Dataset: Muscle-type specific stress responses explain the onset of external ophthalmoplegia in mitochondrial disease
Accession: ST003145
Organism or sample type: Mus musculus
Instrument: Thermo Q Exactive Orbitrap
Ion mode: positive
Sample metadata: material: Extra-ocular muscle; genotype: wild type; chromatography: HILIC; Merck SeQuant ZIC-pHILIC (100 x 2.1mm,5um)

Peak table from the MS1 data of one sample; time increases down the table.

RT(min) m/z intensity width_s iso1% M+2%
6.65 102.066 1.6e6 5 - -
6.65 178.072 9.2e5 14 - -
6.65 154.072 7.9e5 16 - -
6.65 182.104 4.4e5 13 - -
6.65 72.081 4.3e5 34 - -
6.65 311.040 4.3e5 20 - -
6.65 188.164 3.4e5 24 - -
6.65 84.044 3.2e5 12 - -
6.65 58.065 3.1e5 23 - -
6.65 55.029 2.7e5 9 - -
6.65 171.076 2.4e5 13 - -
6.65 89.071 1.9e5 7 - -
6.65 353.145 1.4e5 29 - -
6.65 98.096 1.3e5 24 - -
6.67 88.076 1.0e6 58 - -
6.67 197.078 8.6e5 14 - -
6.67 190.082 5.7e5 13 - -
6.67 148.097 5.2e5 28 - -
6.67 112.087 3.0e5 40 - -
6.67 222.112 2.4e5 77 - -
6.67 174.149 2.1e5 20 - -
6.67 232.111 1.6e5 37 - -
6.67 224.114 1.2e5 20 - -
6.69 137.066 2.4e5 14 - -
6.69 137.023 2.4e5 12 - -
6.69 309.227 1.2e5 17 - -
6.71 200.085 3.3e5 17 - -
6.71 217.118 2.4e5 36 - -
6.71 154.063 1.8e5 12 - -
6.73 277.105 4.5e5 23 - -
6.75 327.141 2.5e5 22 - -
6.75 278.097 1.9e5 20 - -
6.75 140.143 1.6e5 27 - -
6.75 195.099 1.3e5 9 - -
6.75 126.055 1.1e5 8 - -
6.77 62.043 1.7e6 8 - -
6.77 219.097 3.6e5 21 - -
6.77 196.170 1.3e5 17 - -
6.79 61.053 4.5e5 6 - -
6.79 61.045 4.2e5 5 - -
6.79 85.028 1.5e5 13 - -
6.79 123.076 1.3e5 17 - -
6.79 244.075 1.1e5 6 - -
6.81 61.028 3.5e5 5 - -
6.83 62.043 1.9e6 3 - -
6.83 306.264 1.0e5 8 - -
6.85 176.139 3.1e5 14 - -
6.85 145.099 1.9e5 16 - -
6.85 78.066 1.3e5 23 - -
6.85 121.077 1.3e5 16 - -
6.85 121.067 1.2e5 9 - -
6.87 191.103 7.0e5 26 - -
6.87 202.155 2.1e5 12 - -
6.87 85.028 1.9e5 8 - -
6.87 234.206 1.6e5 27 - -
6.87 397.059 1.2e5 16 - -
6.88 197.059 2.4e5 17 - -
6.90 62.043 2.1e6 7 - -
6.90 62.037 1.4e6 26 - -
6.90 261.127 3.8e5 28 - -
6.90 205.120 2.2e5 7 - -
6.92 381.071 2.8e5 16 - -
6.92 152.071 1.1e5 21 - -
6.94 62.043 1.8e6 5 - -
6.94 237.097 4.4e5 16 - -
6.94 166.053 2.5e5 15 - -
6.94 688.155 2.4e5 16 - -
6.96 122.069 3.0e5 27 - -
6.98 61.045 2.0e5 17 - -
7.00 61.042 9.8e5 7 - -
7.00 364.136 7.5e5 22 20 -
7.00 61.042 5.3e5 17 - -
7.02 112.051 8.6e5 27 - -
7.02 85.028 5.8e5 8 - -
7.02 137.041 4.3e5 10 - -
7.02 219.086 4.1e5 14 - -
7.02 455.188 3.1e5 14 - -
7.02 148.060 2.2e5 21 - -
7.02 132.093 2.1e5 14 - -
7.02 200.045 2.0e5 7 - -
7.02 254.123 1.9e5 15 - -
7.02 381.085 1.7e5 20 - -
7.04 228.098 9.9e5 24 14 -
7.04 132.097 5.1e5 8 - -
7.04 205.120 4.7e5 7 - -
7.04 328.223 4.2e5 23 - -
7.04 218.212 1.2e5 15 - -
7.06 310.176 2.1e5 13 - -
7.06 264.124 1.2e5 10 - -
7.08 368.191 7.3e5 14 - -
7.08 204.202 3.0e5 12 - -
7.08 328.160 2.0e5 13 - -
7.10 132.106 5.9e5 16 - -
7.10 200.237 3.1e5 29 - -
7.10 132.086 1.2e5 13 - -
7.12 132.097 8.3e5 14 - -
7.12 134.106 5.6e5 17 - -
7.14 85.028 1.1e6 7 - -
7.14 205.120 8.8e5 6 - -
7.14 266.151 3.1e5 14 - -
